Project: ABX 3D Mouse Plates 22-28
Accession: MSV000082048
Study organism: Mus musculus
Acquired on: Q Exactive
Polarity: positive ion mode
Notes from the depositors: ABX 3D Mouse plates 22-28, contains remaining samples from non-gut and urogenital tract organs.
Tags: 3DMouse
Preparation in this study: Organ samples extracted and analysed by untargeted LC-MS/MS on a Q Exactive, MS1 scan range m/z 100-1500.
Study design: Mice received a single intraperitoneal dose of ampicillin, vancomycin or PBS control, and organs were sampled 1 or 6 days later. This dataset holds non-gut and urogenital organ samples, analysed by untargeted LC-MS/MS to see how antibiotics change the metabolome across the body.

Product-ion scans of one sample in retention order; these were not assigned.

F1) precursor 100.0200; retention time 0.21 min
S [>20%]: 82.0139 59.9409 58.9982 77.0085 58.9331
M [5-20%]: 59.9306 88.0043 83.0144 58.9538 75.9355 59.9990
W [<5%]: 89.0015 72.9373 57.9353

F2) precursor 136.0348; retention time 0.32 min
S [>20%]: 122.0192 113.0188 136.0347
M [5-20%]: 99.0033 97.0076 94.8996 104.0087 76.9331
W [<5%]: 117.9596 75.9355

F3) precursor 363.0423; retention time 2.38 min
S [>20%]: 353.0589 335.0479 363.0428 208.0387
M [5-20%]: 226.0498 354.0612 180.0441 84.9597
W [<5%]: 336.0479 317.0367 198.0537

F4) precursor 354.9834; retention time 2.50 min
S [>20%]: 344.9992
M [5-20%]: 326.9897 272.0010 58.9953
W [<5%]: 290.0097 333.0057

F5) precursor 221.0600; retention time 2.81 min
S [>20%]: 221.0586 186.0896 185.0821
M [5-20%]: 90.9765
W [<5%]: 174.9842 84.9594 108.0684 173.9257 163.0763 104.9713

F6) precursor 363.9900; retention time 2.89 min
S [>20%]: 358.9874 340.9787
M [5-20%]: 359.9927 106.0798 233.1708
W [<5%]: 272.0162 351.9655 356.0735

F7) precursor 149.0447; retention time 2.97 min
S [>20%]: 149.0448 130.9664 122.0189 89.9399 125.9608 107.9504 91.0573
M [5-20%]: 93.0366 73.0469 121.0285 116.9665 75.0266 71.9296 93.0698

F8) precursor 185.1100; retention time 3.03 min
S [>20%]: 84.9596
M [5-20%]: 162.0076 143.9967 110.1009

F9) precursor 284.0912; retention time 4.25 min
S [>20%]: 284.0911
W [<5%]: 228.0997 144.0801 170.0936

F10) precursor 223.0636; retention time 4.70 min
S [>20%]: 223.0634 199.9964 176.9805
M [5-20%]: 209.0106 84.9596 91.0575 155.9749 200.9716
W [<5%]: 207.0316 159.2006 65.0853 63.9429 85.0592

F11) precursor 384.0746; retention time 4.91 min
S [>20%]: 384.0754 316.0865 328.0861
M [5-20%]: 346.0969 298.0727
W [<5%]: 334.0957 268.0978 310.0747 50.0159 324.3864

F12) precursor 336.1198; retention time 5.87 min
S [>20%]: 336.1199
W [<5%]: 222.0419 115.7047 83.8514 65.9115 67.2785 57.6121 60.2480 50.6331

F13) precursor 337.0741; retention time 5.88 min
S [>20%]: 337.0740
W [<5%]: 288.7948

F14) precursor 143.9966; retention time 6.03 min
S [>20%]: 122.0190 84.9597 121.9660 79.0179 120.9647 116.9717
M [5-20%]: 88.0231 62.9294 120.0235 70.0128 102.9699 103.9556 97.0076 61.9282

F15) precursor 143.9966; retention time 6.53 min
S [>20%]: 121.9660 84.9597 122.0191 120.9648 79.0180 116.9718
M [5-20%]: 62.9294 88.0231 102.9701 103.9555 70.0127 120.0234 61.9281 97.0074

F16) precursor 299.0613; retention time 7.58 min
S [>20%]: 299.0609
M [5-20%]: 285.0274 91.0576 281.0506 284.0302 235.8946 80.9475

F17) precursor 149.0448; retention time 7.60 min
S [>20%]: 149.0444 121.0283 67.9352 109.0759 107.0601 110.0836 140.9513 101.8486

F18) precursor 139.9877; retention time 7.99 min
S [>20%]: 116.9718
M [5-20%]: 57.9352 98.9612
W [<5%]: 139.9877 74.0966

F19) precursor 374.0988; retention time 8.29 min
S [>20%]: 91.0573 287.0058 73.0470 93.0541 357.0688
M [5-20%]: 288.0070 358.0689 92.0563 270.9763 75.0151

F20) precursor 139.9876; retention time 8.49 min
S [>20%]: 116.9717
M [5-20%]: 57.9352 98.9611
W [<5%]: 139.9876 74.0965

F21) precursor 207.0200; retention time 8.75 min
S [>20%]: 115.9639 133.9743
M [5-20%]: 184.0011 165.9902
W [<5%]: 165.1133 148.0866 156.9904 116.9716

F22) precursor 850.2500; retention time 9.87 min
S [>20%]: 91.0572 355.0698 73.0470 299.0608 285.0092 359.0272 167.0556 225.0422 371.1007 429.0861 223.0643
M [5-20%]: 149.0445 281.0513 356.0704

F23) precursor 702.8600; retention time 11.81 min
S [>20%]: 226.9515 90.9765 158.9640
M [5-20%]: 362.9273 546.4857 380.8085
W [<5%]: 87.8973 111.9672 87.9386

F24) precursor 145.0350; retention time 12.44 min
S [>20%]: 122.0190 121.9660
M [5-20%]: 62.9294 103.9554 84.9595 118.9671 126.9552 55.9348
W [<5%]: 97.0073 72.9372 90.9476
